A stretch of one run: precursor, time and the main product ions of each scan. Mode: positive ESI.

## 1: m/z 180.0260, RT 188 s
strong (>30%): 97.9687 98.9605 139.9865 140.0491 152.0464 154.0676 154.1135 162.0757
medium (5-30%): 96.9606 165.0710

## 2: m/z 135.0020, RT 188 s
strong (>30%): 96.9612 119.0397
medium (5-30%): 55.9356 91.0583 104.0554 108.0569 116.0498 118.0668 119.0509 120.0512

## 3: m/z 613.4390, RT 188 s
strong (>30%): 86.0963 116.1067 211.1456 298.2038 331.0907 397.0591 399.2847 417.1464 594.2003 596.1652

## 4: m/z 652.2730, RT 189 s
strong (>30%): 504.0883 521.1028 522.0987 633.1530
medium (5-30%): 374.1271 409.0319 436.1082 447.0392 503.0905 503.2942

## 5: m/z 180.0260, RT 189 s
strong (>30%): 97.9697 98.9620 100.9564 140.0494 162.0776
medium (5-30%): 96.9612 137.9850 138.0506 139.9889 165.0448

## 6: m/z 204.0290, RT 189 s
strong (>30%): 160.0693 161.0612 161.0761 175.0375 187.0388 188.0347 188.0681 189.0473 189.0620 190.0604

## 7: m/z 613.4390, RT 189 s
strong (>30%): 86.0974 140.0757 298.2020 308.9853 312.1043 425.1563 437.1866 438.0593 483.1692 567.1483

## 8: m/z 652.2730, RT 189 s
strong (>30%): 503.0836 521.0980 522.0933 633.1527 634.1505
medium (5-30%): 157.1369 166.0471 349.0257 473.1433 522.1370

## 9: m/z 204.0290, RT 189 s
strong (>30%): 147.0471 164.0668 178.0562 179.1172 188.0345 189.0537
medium (5-30%): 175.0399 175.0737 186.0473 189.0206

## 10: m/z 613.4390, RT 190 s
strong (>30%): 245.1012 308.9947 372.1417 389.0963 390.0942 551.1647 568.1637
medium (5-30%): 84.0788 229.0728 372.9989

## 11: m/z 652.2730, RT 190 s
strong (>30%): 503.0824 521.0987 522.1023 633.1527 634.1541
medium (5-30%): 120.0820 250.0565 441.1934 590.2386 634.2988

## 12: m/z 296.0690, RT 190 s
strong (>30%): 278.1028
medium (5-30%): 279.1066

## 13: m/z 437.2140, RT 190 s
strong (>30%): 292.1191 405.2027
medium (5-30%): 102.0539 194.0845 264.1210 338.1728 377.2079 378.2025 380.1784 406.2015

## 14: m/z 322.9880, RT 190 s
strong (>30%): 247.0292 275.0224
medium (5-30%): 176.0261 248.0318 249.0208 276.0303 304.0806 306.0965 307.0950 308.0977

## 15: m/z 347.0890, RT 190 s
strong (>30%): 182.0831 187.1431 226.0867 241.1044 287.1027 301.1202 319.1289
medium (5-30%): 164.0714 241.0887 311.1003

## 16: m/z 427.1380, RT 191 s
strong (>30%): 70.0644 86.0958 169.1343 183.1490 197.1281 211.1430 279.1345 328.2224
medium (5-30%): 310.2104 384.1065

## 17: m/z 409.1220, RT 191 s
strong (>30%): 236.1115 238.0540 295.0841
medium (5-30%): 280.0995 310.0916 365.1627 391.1299 392.2031 395.1695 395.1878

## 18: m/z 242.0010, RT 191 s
strong (>30%): 182.0756 182.1187 183.0367 183.0572 193.0627 198.0851 199.1212 218.1009 223.0859 224.0447

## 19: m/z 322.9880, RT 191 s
strong (>30%): 306.0974
medium (5-30%): 120.0801 158.0813 210.0837 232.0989 275.0233 282.0954 297.1067 307.0977 308.1091

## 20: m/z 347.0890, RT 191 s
strong (>30%): 187.1441 299.0916 301.1171 331.1351
medium (5-30%): 228.1049 269.0942 304.0979 329.1080 332.1068 332.1386

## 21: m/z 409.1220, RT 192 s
strong (>30%): 238.0541 295.0902 395.1762
medium (5-30%): 210.0586 239.0568 246.0981 278.1293 280.1083 313.1758 349.0180

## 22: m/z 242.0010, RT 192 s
strong (>30%): 183.0552 218.1040
medium (5-30%): 135.0315 167.0983 176.0594 192.1171 201.0616 201.1061 204.9901 211.0522

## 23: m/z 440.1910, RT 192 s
strong (>30%): 266.0892 292.1403 293.1330 357.1785 378.2341 380.1671
medium (5-30%): 120.0824 194.0834 291.1358 380.1911

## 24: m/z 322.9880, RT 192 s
strong (>30%): 232.0984 250.1078 306.0940
medium (5-30%): 233.0986 241.0848 268.0932 285.1224 292.1190 306.1093 308.0940

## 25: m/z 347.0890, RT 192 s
strong (>30%): 187.1445 256.0619 284.0156 284.0594 284.0886 285.0732 302.1035 316.0807 331.0826 332.0872

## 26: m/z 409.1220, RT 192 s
strong (>30%): 86.0932 238.0526 391.0824
medium (5-30%): 199.1775 222.1009 225.0713 263.1786 340.0813 392.2126 393.1345

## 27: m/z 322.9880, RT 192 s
strong (>30%): 232.1026 305.1116
medium (5-30%): 197.0615 232.0890 233.0998 241.0850 250.1072 268.0963 292.1230 306.1172

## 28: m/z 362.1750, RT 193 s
strong (>30%): 215.1374 301.1827 345.2066
medium (5-30%): 70.0659 263.1392 265.1558 283.1661 346.2097 347.1847 362.1713

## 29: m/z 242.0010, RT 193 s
strong (>30%): 164.0809 192.1124
medium (5-30%): 112.0889 136.0854 191.1304 193.1177 195.1018 209.0712 210.1231 226.1420

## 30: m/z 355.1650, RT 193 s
strong (>30%): 192.1123 207.1245 208.1078 243.1450
medium (5-30%): 191.1279 209.1402 210.1234 225.1343 311.0547 338.1960

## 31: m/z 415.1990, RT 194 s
strong (>30%): 113.0608 354.0976 359.1386 377.1467
medium (5-30%): 86.0611 131.0807 243.0850 311.0564 330.0608 332.9687

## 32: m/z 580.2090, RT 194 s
strong (>30%): 244.1292 313.0692 397.0908 415.0999 416.1018 433.1122 434.1158
medium (5-30%): 361.0936 508.0840 518.0678

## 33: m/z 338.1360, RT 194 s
strong (>30%): 70.0649 183.1488 229.1544
medium (5-30%): 86.1027 192.1168 211.1433 294.1389 296.0944 308.0948 322.1078

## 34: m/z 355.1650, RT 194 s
strong (>30%): 152.0724 192.1134 208.1097 222.0999 243.1449
medium (5-30%): 207.1292 209.1359 210.1194 243.1667 310.1571

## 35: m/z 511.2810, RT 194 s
strong (>30%): 113.0601 193.0972 210.1255 339.2025 381.2127 399.2280 493.2657 511.2778
medium (5-30%): 192.1149 227.1453

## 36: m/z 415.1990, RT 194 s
strong (>30%): 332.9674 377.1451
medium (5-30%): 243.0895 260.9810 311.0551 321.0242 333.9776 359.1312 377.0125 401.1423

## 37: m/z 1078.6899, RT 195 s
strong (>30%): 551.2288 552.2327
medium (5-30%): 553.2351
weak (<5%): 419.1711 427.1541 438.1359 505.0331 552.1966 709.0264 959.0427

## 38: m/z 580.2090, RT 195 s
strong (>30%): 313.0715 415.1017 433.1141 434.1150
medium (5-30%): 314.0732 337.0674 367.0817 397.0916 416.1042 508.0778

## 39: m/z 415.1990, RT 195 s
strong (>30%): 332.9675 333.9740 377.1456
medium (5-30%): 243.0798 244.0790 304.9713 321.0219 358.9970 377.0097 397.0882

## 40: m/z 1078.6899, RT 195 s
strong (>30%): 551.2175 551.2419 552.2368
medium (5-30%): 215.1398 396.1613 410.0005 435.1380 710.3661 914.2401 945.0233

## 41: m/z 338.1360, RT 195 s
strong (>30%): 183.1478 192.1176 229.1531 320.1088
medium (5-30%): 86.0888 150.1209 232.0979 277.1193 293.0383 296.0759

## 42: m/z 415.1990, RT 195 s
strong (>30%): 321.0229 331.1272 332.9709 333.9743 377.1458
medium (5-30%): 86.0939 241.0959 286.0967 334.9723 372.0996

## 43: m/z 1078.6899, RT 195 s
strong (>30%): 551.2297 552.2332
medium (5-30%): 167.0694 268.9923 389.0245 445.2433 456.0732 553.2386 580.1827 774.1946

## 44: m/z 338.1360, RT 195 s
strong (>30%): 229.1548 320.1119
medium (5-30%): 190.0852 192.1163 267.1302 296.0026 314.0612 319.0992 320.0573 321.1151

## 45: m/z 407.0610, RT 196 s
strong (>30%): 361.0771
medium (5-30%): 234.0344 315.0719 317.0865 362.0800 363.0913 379.0869
weak (<5%): 262.0278 333.0850 389.0717

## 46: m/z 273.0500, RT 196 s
strong (>30%): 190.0453 208.0938 234.0341
medium (5-30%): 193.0735 208.0561 212.0841 256.0726 256.0977 256.1331 257.0979

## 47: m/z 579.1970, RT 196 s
strong (>30%): 313.0707 395.1770 415.1042 433.1131
medium (5-30%): 314.0732 416.1044 434.1195 522.0579 549.2093 579.2017

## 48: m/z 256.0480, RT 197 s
strong (>30%): 144.0842 193.0779 196.0430 197.0678 208.0972 209.1020 216.0260 218.0383 237.1052 238.1053

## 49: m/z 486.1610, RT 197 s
strong (>30%): 354.1201
medium (5-30%): 355.1225 486.1620
weak (<5%): 356.1259

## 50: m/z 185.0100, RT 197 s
strong (>30%): 118.0650 146.0606
medium (5-30%): 142.0642 144.0802 167.0637 170.0606
weak (<5%): 115.0566 143.0737 147.0646 168.1028

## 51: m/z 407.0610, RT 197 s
strong (>30%): 361.0768
medium (5-30%): 86.0957 120.0818 262.0363 317.0847 362.0811 363.0898 379.0890 380.0885 392.1194

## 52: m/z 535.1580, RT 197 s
strong (>30%): 391.0837 409.0904 454.2302 469.1071 481.1157 488.1059 499.1299 516.1041 516.1906 517.0948

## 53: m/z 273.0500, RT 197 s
strong (>30%): 190.0440 234.0340 256.0741
medium (5-30%): 158.0829 162.0484 212.0895 227.1528 230.1035 231.0968 257.0935

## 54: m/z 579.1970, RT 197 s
strong (>30%): 166.0477 247.1457 433.1159 503.0841 521.0895 522.0692 561.2769 563.1725
medium (5-30%): 120.0787 309.0796

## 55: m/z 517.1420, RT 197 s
strong (>30%): 86.0959 187.1098 277.1900 291.1390 436.2779 451.1008 474.1161 499.1169 501.2083
medium (5-30%): 466.2798

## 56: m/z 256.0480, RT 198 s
strong (>30%): 119.0476 176.9591 211.1104 213.1354 214.0546 216.0810 218.0451 229.1303 231.0911 238.1068

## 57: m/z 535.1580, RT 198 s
strong (>30%): 318.0623 326.0986 344.1116 360.1074 454.2249 454.2478 502.2505
medium (5-30%): 181.1312 302.1483 481.1132

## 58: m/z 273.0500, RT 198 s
strong (>30%): 120.0808 234.0324
medium (5-30%): 226.1120 231.0553 231.1119 232.0961 254.0847 256.0735 257.0869 258.0822

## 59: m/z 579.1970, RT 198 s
strong (>30%): 194.0577 219.1448 247.1436 336.0433 389.2589 433.1102 438.3116 519.1470 519.2264 561.1854

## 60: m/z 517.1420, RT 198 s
strong (>30%): 291.1356 456.1636 474.1161
medium (5-30%): 208.1402 277.1907 323.0889 403.0871 413.1797 453.0694 501.0997

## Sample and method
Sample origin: Lecanicillium psalliotae
Mass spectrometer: Xevo TQ MS
Medium: oats
Strain: H35
Dataset: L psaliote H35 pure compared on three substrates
